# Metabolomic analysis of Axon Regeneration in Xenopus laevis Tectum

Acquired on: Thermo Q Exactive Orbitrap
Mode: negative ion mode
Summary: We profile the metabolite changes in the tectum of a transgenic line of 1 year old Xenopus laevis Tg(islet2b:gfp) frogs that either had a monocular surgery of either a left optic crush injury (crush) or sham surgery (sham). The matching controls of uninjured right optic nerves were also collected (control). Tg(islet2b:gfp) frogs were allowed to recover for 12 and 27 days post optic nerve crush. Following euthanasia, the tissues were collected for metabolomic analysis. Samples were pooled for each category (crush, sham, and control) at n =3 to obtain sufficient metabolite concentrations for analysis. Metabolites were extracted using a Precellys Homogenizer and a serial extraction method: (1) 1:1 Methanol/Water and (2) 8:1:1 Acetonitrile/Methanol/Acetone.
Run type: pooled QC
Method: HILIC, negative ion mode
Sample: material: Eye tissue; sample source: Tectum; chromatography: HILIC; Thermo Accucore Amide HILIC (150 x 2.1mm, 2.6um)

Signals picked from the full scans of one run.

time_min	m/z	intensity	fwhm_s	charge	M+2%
0.99	248.9605	9.4e5	6	-	-
0.99	332.0910	8.0e5	9	-	-
0.99	145.9227	6.4e5	4	-	-
0.99	169.8344	5.5e5	3	-	-
0.99	160.8410	4.8e5	14	-	-
0.99	139.0010	4.5e5	3	-	-
0.99	126.9040	2.0e5	14	-	-
0.99	157.8619	2.0e5	18	-	-
0.99	300.0968	1.9e5	13	-	-
0.99	293.1761	1.7e5	21	-	-
0.99	208.9855	1.5e5	10	-	-
0.99	121.0284	1.4e5	51	-	-
0.99	195.8056	1.4e5	16	-	-
0.99	224.8033	1.3e5	13	-	-
0.99	261.7700	1.3e5	7	-	-
0.99	138.0046	1.2e5	17	-	-
0.99	84.9499	1.1e5	15	-	-
0.99	232.9317	1.1e5	17	-	-
0.99	801.5748	1.0e5	14	-	-
0.99	423.2335	1.0e5	10	-	-
0.99	175.8254	9.2e4	13	-	-
0.99	287.0782	8.5e4	15	-	-
0.99	180.9724	8.5e4	6	-	-
0.99	157.8708	8.5e4	10	-	-
0.99	410.1073	8.2e4	9	-	-
0.99	273.8275	7.7e4	6	-	-
0.99	295.1553	7.6e4	12	-	-
0.99	224.9709	7.4e4	15	-	-
0.99	396.2865	7.4e4	14	-	-
0.99	622.3058	7.0e4	9	-	-
0.99	285.0320	6.5e4	8	-	-
0.99	277.1448	6.1e4	15	-	-
0.99	187.0177	5.9e4	13	-	-
0.99	446.1034	5.8e4	9	-	-
0.99	789.4996	5.7e4	14	-	-
0.99	242.1762	5.5e4	21	-	-
0.99	183.9196	5.1e4	10	-	-
0.99	133.9907	5.0e4	15	-	-
1.02	209.0564	8.1e5	12	-	-
1.02	80.9736	5.7e5	8	-	-
1.02	162.0859	6.1e4	25	-	-
1.04	334.0881	2.4e5	9	-	-
1.04	207.0118	1.5e5	10	-	-
1.04	333.0944	9.2e4	12	-	-
1.04	171.1020	6.7e4	25	-	-
1.04	211.0973	6.4e4	19	-	-
1.04	802.5782	6.2e4	20	-	-
1.06	130.9563	5.8e4	5	-	-
1.07	297.7333	6.0e5	5	-	-
1.07	342.1197	5.5e5	20	1	-
1.07	295.7362	5.1e5	5	-	-
1.07	140.9851	4.2e5	10	-	-
1.07	299.7304	3.2e5	5	-	-
1.07	189.9310	3.1e5	24	-	-
1.07	210.0614	2.1e5	6	-	-
1.07	313.0999	8.0e4	16	-	-
1.07	165.0217	7.2e4	20	-	-
1.09	136.8919	6.7e5	7	-	-
1.09	234.8197	3.0e5	5	-	-
1.09	99.9245	1.6e5	10	-	-
1.09	188.9491	1.0e5	14	-	-
1.09	163.0240	8.9e4	22	-	-
1.09	299.8663	4.9e4	18	-	-
1.11	115.0389	1.2e5	37	-	-
1.11	173.0813	5.4e4	42	-	-
1.13	187.0970	1.3e5	29	-	-
1.14	145.9227	4.0e5	4	-	-
1.14	243.8993	3.1e5	4	-	-
1.14	124.9829	2.5e5	4	-	-
1.14	245.8948	1.3e5	4	-	-
1.14	281.2488	5.6e4	25	-	-
1.14	127.0390	5.4e4	42	-	-
1.16	82.9706	1.9e5	5	-	-
1.18	155.8649	8.8e5	5	-	-
1.18	140.9851	4.2e5	12	-	-
1.18	209.0677	1.0e5	12	-	-
1.18	197.8134	8.4e4	10	-	-
1.18	199.7994	7.2e4	16	-	-
1.20	206.1126	4.9e5	17	-	-
1.20	169.8628	3.7e5	28	-	-
1.20	171.8598	2.4e5	7	-	-
1.20	277.1230	1.2e5	7	-	-
1.20	512.2956	1.1e5	6	-	-
1.20	344.3610	5.9e4	43	-	-
1.20	173.8568	5.1e4	13	-	-
1.21	132.8668	8.6e5	6	-	-
1.21	115.0025	7.6e5	9	1	-
1.21	134.8643	4.3e5	10	-	-
1.21	135.9700	2.2e5	7	-	-
1.21	359.1100	1.7e5	15	-	-
1.21	110.9746	1.5e5	16	-	-
1.21	115.0194	1.1e5	4	-	-
1.21	340.1186	9.5e4	12	-	-
1.21	198.0403	7.4e4	17	-	-
1.21	244.9854	5.9e4	29	-	-
1.23	132.8992	1.1e6	8	-	-
1.23	287.0845	1.1e6	17	1	-
1.23	68.9944	1.0e6	14	-	-
1.23	137.8908	7.5e5	9	-	-
1.23	198.8080	7.0e5	14	-	-
1.23	196.8109	6.5e5	7	-	-
1.23	259.8164	6.0e5	7	-	-
1.23	157.9001	5.0e5	14	-	-
1.23	162.8380	5.0e5	14	-	-
1.23	172.0911	4.2e5	16	-	-
1.23	173.1176	3.9e5	25	1	7
1.23	172.0834	3.6e5	26	-	-
1.23	194.8551	3.5e5	4	-	-
1.23	139.0010	3.5e5	16	-	-
1.23	328.1281	2.7e5	18	-	-
1.23	210.0614	2.7e5	17	-	-
1.23	112.9865	2.5e5	13	-	-
1.23	197.8026	2.3e5	7	-	-
1.23	314.1126	2.2e5	17	-	-
1.23	197.8122	2.2e5	9	-	-
1.23	156.0559	1.9e5	5	-	-
1.23	164.8352	1.8e5	7	-	-
1.23	186.8636	1.7e5	15	-	-
1.23	332.1231	1.7e5	8	-	-
1.23	595.3260	1.4e5	9	-	-
1.23	488.0751	1.2e5	10	-	-
1.23	221.0817	1.2e5	15	-	-
1.23	195.8154	1.2e5	7	-	-
1.23	151.8732	1.2e5	9	-	-
1.23	216.8801	1.2e5	15	-	-
1.23	200.0923	1.1e5	16	-	-
1.23	236.0047	1.1e5	7	-	-
1.23	253.7939	1.0e5	10	-	-
1.23	175.9805	9.7e4	17	-	-
1.23	307.9903	9.6e4	15	-	-
1.23	152.8857	8.9e4	13	-	-
1.23	379.2087	8.5e4	10	-	-
1.23	275.8454	8.3e4	9	-	-
1.23	490.0720	8.1e4	17	-	-
1.23	234.0770	6.6e4	18	-	-
1.23	172.0946	6.6e4	6	-	-
1.23	161.1190	6.5e4	8	-	-
1.23	172.1102	6.4e4	16	-	-
1.23	112.9884	5.7e4	18	-	-
1.23	277.8424	5.6e4	15	-	-
1.23	219.8451	5.5e4	9	-	-
1.23	157.0498	5.0e4	72	-	-
1.25	150.8887	1.9e5	16	-	-
1.25	213.8827	1.4e5	4	-	-
1.25	213.9107	1.2e5	10	-	-
1.25	91.0107	6.9e4	10	-	-
1.27	172.0842	4.3e5	9	-	-
1.27	129.9747	2.8e5	12	-	-
1.27	103.0137	1.9e5	13	-	-
1.27	82.9706	1.8e5	6	-	-
1.27	160.8385	6.8e4	15	-	-
1.28	135.0748	1.1e5	13	-	-
1.28	129.0183	6.0e4	25	-	-
1.30	298.3555	6.8e4	36	-	-
1.32	164.8350	1.1e5	4	-	-
1.32	107.9927	5.6e4	30	-	-
1.34	114.0136	6.7e4	10	-	-
1.35	194.8552	3.8e5	7	-	-
1.35	165.0185	1.7e5	17	-	-
1.35	198.8506	9.1e4	16	-	-
1.35	223.8724	5.2e4	12	-	-
1.37	132.9225	9.3e5	6	-	-
1.37	222.8296	8.6e5	14	-	-
1.37	161.9128	8.4e5	15	-	-
1.37	243.8993	8.4e5	13	-	-
1.37	224.8267	8.1e5	15	-	-
1.37	68.9944	7.1e5	7	-	-
1.37	297.7334	7.0e5	4	1	57
1.37	173.0844	6.6e5	16	-	-
1.37	196.8109	6.0e5	8	-	-
1.37	137.8909	5.1e5	6	1	-
1.37	245.8948	3.2e5	9	-	-
1.37	213.8827	2.9e5	6	-	-
1.37	117.9180	2.7e5	15	-	-
1.37	129.9748	2.6e5	7	-	-
1.37	226.8237	2.4e5	14	-	-
1.37	156.0558	2.1e5	17	-	-
1.37	195.8057	1.5e5	6	-	-
1.37	145.9258	1.4e5	7	-	-
1.37	221.8744	1.4e5	14	-	-
1.37	146.9269	1.1e5	4	-	-
1.37	201.9057	1.0e5	15	-	-
1.37	206.9213	1.0e5	34	-	-
1.37	162.9129	9.4e4	21	-	-
1.37	188.8606	9.0e4	37	-	-
1.37	277.1308	8.9e4	7	-	-
1.37	228.0101	8.2e4	20	-	-
1.37	345.1837	8.0e4	7	-	-
1.37	159.0655	6.9e4	45	-	-
1.37	210.9688	6.8e4	8	-	-
1.37	220.8343	6.3e4	10	-	-
1.37	249.8490	6.3e4	9	-	-
1.37	197.9627	6.0e4	16	-	-
1.37	329.1316	6.0e4	8	-	-
1.37	247.8924	5.8e4	8	-	-
1.37	229.9010	5.7e4	8	-	-
1.37	195.8035	5.5e4	35	-	-
1.39	146.9650	8.6e5	30	-	-
1.39	145.0497	3.1e5	14	-	-
1.39	240.9020	1.6e5	10	-	-
1.39	162.9391	9.2e4	14	-	-
1.39	248.9219	8.8e4	38	-	-
1.39	215.8799	8.3e4	12	-	-
1.39	288.0881	4.9e4	10	-	-
1.41	186.1031	1.2e6	10	-	-
1.41	135.8938	9.8e5	4	-	-
1.41	194.8553	5.0e5	4	-	-
1.41	134.8639	4.8e5	4	-	-
1.41	134.8651	3.5e5	5	-	-
1.41	196.8521	2.6e5	15	-	-
1.41	177.0124	2.1e5	19	-	-
1.41	209.9487	1.5e5	7	-	-
1.41	137.0347	1.0e5	20	-	-
1.41	135.0748	9.9e4	6	-	-
1.41	90.9934	9.1e4	8	-	-
1.41	172.8419	7.3e4	7	-	-
1.41	281.1258	6.6e4	8	-	-
1.41	262.9377	5.3e4	22	-	-
1.41	249.0994	5.1e4	35	-	-
1.42	103.0389	7.6e4	8	-	-
1.42	210.0252	7.2e4	32	-	-
1.44	114.0140	1.4e5	8	-	-
1.46	135.0748	1.5e5	5	-	-
1.46	83.0238	1.2e5	6	-	-
1.48	103.0137	2.0e5	5	-	-
1.48	101.0232	9.1e4	51	-	-
1.48	151.9903	8.9e4	40	-	-
1.48	146.9957	5.6e4	26	-	-
1.49	193.8151	9.4e5	8	-	-
1.49	93.0067	6.8e5	15	-	-
1.49	132.8992	4.7e5	5	-	-
1.49	145.0497	3.6e5	15	1	-
1.49	160.8410	3.0e5	9	-	-
1.49	129.9748	2.5e5	10	-	-
1.49	193.0349	1.6e5	26	-	-
1.49	160.0221	4.9e4	28	-	-
1.49	143.0340	4.8e4	9	-	-
1.51	167.8359	8.9e5	5	-	-
1.51	89.0232	3.4e5	85	-	-
1.51	140.9851	3.1e5	13	-	-
1.51	149.9932	2.6e5	31	-	-
1.51	82.9706	1.7e5	9	-	-
1.51	183.0059	6.6e4	23	-	-
1.51	90.9906	6.1e4	17	-	-
1.53	90.9931	8.9e4	19	-	-
1.56	162.8380	2.5e5	6	-	-
1.56	119.9459	2.1e5	48	-	-
1.56	139.0010	1.9e5	7	-	-
1.58	132.8668	5.1e5	16	-	-
1.58	194.8552	2.6e5	16	-	-
1.58	389.1206	2.2e5	22	-	-
1.58	147.0290	1.4e5	35	-	-
1.58	182.0043	9.3e4	24	-	-
1.58	105.9593	8.5e4	28	-	-
1.58	174.8389	8.0e4	16	-	-
1.58	167.0342	7.8e4	27	-	-
1.58	395.1406	5.1e4	10	-	-
1.60	135.8938	1.0e6	10	-	-
1.60	116.9197	9.9e5	6	-	-
1.60	132.9224	9.2e5	9	-	-
1.60	142.9280	4.6e5	10	-	-
1.60	299.7305	2.1e5	8	1	-
1.60	197.8026	1.5e5	8	-	-
1.60	197.8132	1.0e5	15	-	-
1.60	199.7996	5.8e4	26	-	-
1.63	165.0396	2.3e5	29	-	-
1.65	91.0114	8.1e4	6	-	-
1.65	90.9939	5.5e4	15	-	-
1.67	372.1303	4.8e5	28	1	-
1.69	362.1016	1.2e5	29	-	-
1.69	133.9907	9.0e4	25	-	-
1.69	121.9430	8.7e4	48	-	-
1.69	183.0060	6.3e4	8	-	-
1.69	166.0503	5.9e4	29	-	-
1.70	116.9197	1.1e6	6	-	-
1.70	198.8079	6.2e5	5	-	-
1.70	142.9280	5.8e5	8	-	-
1.70	172.0836	4.5e5	15	-	-
1.70	162.8380	4.4e5	16	-	-
1.70	160.8410	4.3e5	13	-	-
1.70	146.9210	3.8e5	20	-	-
1.70	136.8920	3.6e5	14	-	-
1.70	134.8640	2.7e5	7	-	-
1.70	156.0558	2.4e5	15	-	-
1.70	145.0497	2.2e5	6	-	-
1.70	187.1064	2.1e5	12	-	-
1.70	129.9747	1.7e5	7	-	-
1.70	195.8056	1.3e5	19	-	-
1.70	103.0389	1.2e5	31	-	-
1.70	253.7940	5.4e4	22	-	-
1.72	93.0067	5.8e5	8	-	-
1.74	140.9851	4.0e5	13	-	-
1.74	174.0940	3.4e5	36	-	-
1.74	197.8026	1.7e5	9	-	-
1.74	82.9706	1.6e5	19	-	-
1.76	132.9224	7.2e5	4	-	-
1.76	132.8992	5.9e5	18	-	-
1.76	198.8080	4.9e5	6	1	-
1.76	196.8109	4.8e5	10	-	-
1.76	137.8909	3.9e5	20	-	-
1.76	68.9944	3.4e5	5	-	-
1.76	117.9180	3.0e5	23	-	-
1.76	139.0010	2.5e5	22	-	-
1.76	99.9246	2.4e5	12	-	-
1.76	164.0041	1.8e5	9	-	-
1.76	386.0750	1.4e5	21	-	-
1.76	133.9226	1.2e5	7	-	-
1.76	307.9904	1.2e5	10	-	-
1.76	378.1505	8.7e4	28	-	-
1.76	117.9239	8.1e4	10	-	-
1.76	189.9206	7.2e4	13	-	-
1.76	130.9280	6.2e4	15	-	-
1.76	263.1152	5.2e4	13	-	-
1.77	173.8284	2.2e5	19	-	-
1.77	168.9887	9.3e4	15	-	-
1.77	195.8158	6.9e4	5	-	-
1.77	495.2523	4.9e4	23	-	-
1.79	145.0497	2.0e5	30	-	-
1.79	91.0125	4.9e4	20	-	-
1.81	132.9225	1.1e6	3	-	-
1.81	142.9281	5.8e5	5	-	-
1.81	297.7334	5.6e5	10	1	49
1.81	295.7362	4.0e5	9	-	-
1.81	100.9323	1.1e5	13	-	-
1.81	318.0190	8.9e4	18	-	-
1.81	336.0782	5.0e4	12	-	-
1.82	189.9310	2.9e5	14	-	-
1.82	102.9556	1.3e5	26	-	-
1.84	140.9851	4.0e5	7	-	-
1.84	303.6814	1.2e5	7	-	-
1.84	305.6794	6.9e4	6	-	-
1.86	132.8668	2.5e5	6	-	-
1.86	160.8413	1.2e5	3	-	-
1.88	135.0748	1.1e5	25	-	-
1.89	80.9736	5.5e5	32	-	-
1.89	80.9155	2.7e5	7	-	-
1.89	103.0137	2.4e5	12	-	-
1.89	82.9529	2.1e5	12	-	-
1.89	135.0432	1.7e5	12	-	-
1.89	164.1016	1.5e5	50	-	-
1.89	114.0184	8.6e4	12	-	-
1.89	148.0606	5.5e4	45	-	-
1.91	193.8151	8.5e5	30	-	-
1.91	167.8360	8.3e5	5	-	-
1.91	162.8380	2.7e5	6	-	-
1.91	68.9944	2.4e5	45	-	-
1.91	172.0809	1.0e5	6	-	-
1.91	112.9824	6.0e4	17	-	-
1.95	82.9706	2.0e5	7	-	-
1.95	162.8380	1.8e5	7	-	-
1.95	215.7809	1.7e5	26	-	-
1.95	91.0000	1.3e5	8	-	-
1.95	129.9748	9.1e4	16	-	-
1.96	142.9280	2.9e5	6	-	-
1.96	180.8414	2.3e5	10	-	-
1.96	202.1081	5.0e4	22	-	-
1.98	83.0238	7.2e4	9	-	-
2.00	180.0520	3.2e5	12	-	-
2.02	197.0424	6.2e5	21	1	-
2.02	170.0232	4.7e5	25	-	-
2.02	172.0837	4.2e5	17	-	-
2.02	215.9710	3.1e5	14	-	-
2.02	213.9730	3.0e5	15	-	-
2.02	213.7839	2.8e5	22	-	-
2.02	259.7317	2.5e5	10	-	-
2.02	82.9529	2.0e5	6	-	-
2.02	303.6814	1.9e5	8	-	-
2.02	99.9245	1.3e5	10	-	-
2.02	222.7645	1.2e5	12	-	-
2.02	128.0165	1.2e5	29	-	-
2.02	178.8148	1.2e5	18	-	-
2.02	164.0040	1.2e5	12	-	-
2.02	255.7358	1.1e5	10	-	-
2.02	305.6794	8.3e4	8	-	-
2.02	261.7292	7.6e4	10	-	-
2.02	228.0512	7.3e4	24	-	-
2.02	126.9213	7.2e4	20	-	-
2.02	190.9648	6.6e4	21	-	-
2.02	172.0068	6.2e4	35	-	-
2.02	220.7665	5.1e4	17	-	-
2.03	135.8938	8.1e5	12	1	35
2.03	172.0836	4.0e5	15	-	-
2.03	257.7338	2.9e5	10	-	-
2.03	285.7079	2.9e5	8	-	-
2.03	80.9156	2.6e5	18	-	-
2.03	211.7858	2.1e5	26	-	-
2.03	139.0010	2.0e5	9	-	-
2.03	118.9231	1.8e5	22	-	-
2.03	287.7055	1.7e5	14	-	-
2.03	233.9724	1.5e5	19	-	-
2.03	135.9700	1.4e5	8	-	-
2.03	301.6834	1.3e5	8	-	-
2.03	283.7100	1.1e5	15	-	-
2.03	254.0123	1.1e5	22	-	-
2.03	224.7626	8.3e4	9	-	-
2.03	105.9593	6.7e4	13	-	-
2.03	217.7792	6.2e4	20	-	-
2.03	158.0815	5.7e4	37	-	-
2.05	178.8435	5.9e5	8	-	-
2.05	80.9736	4.8e5	7	-	-
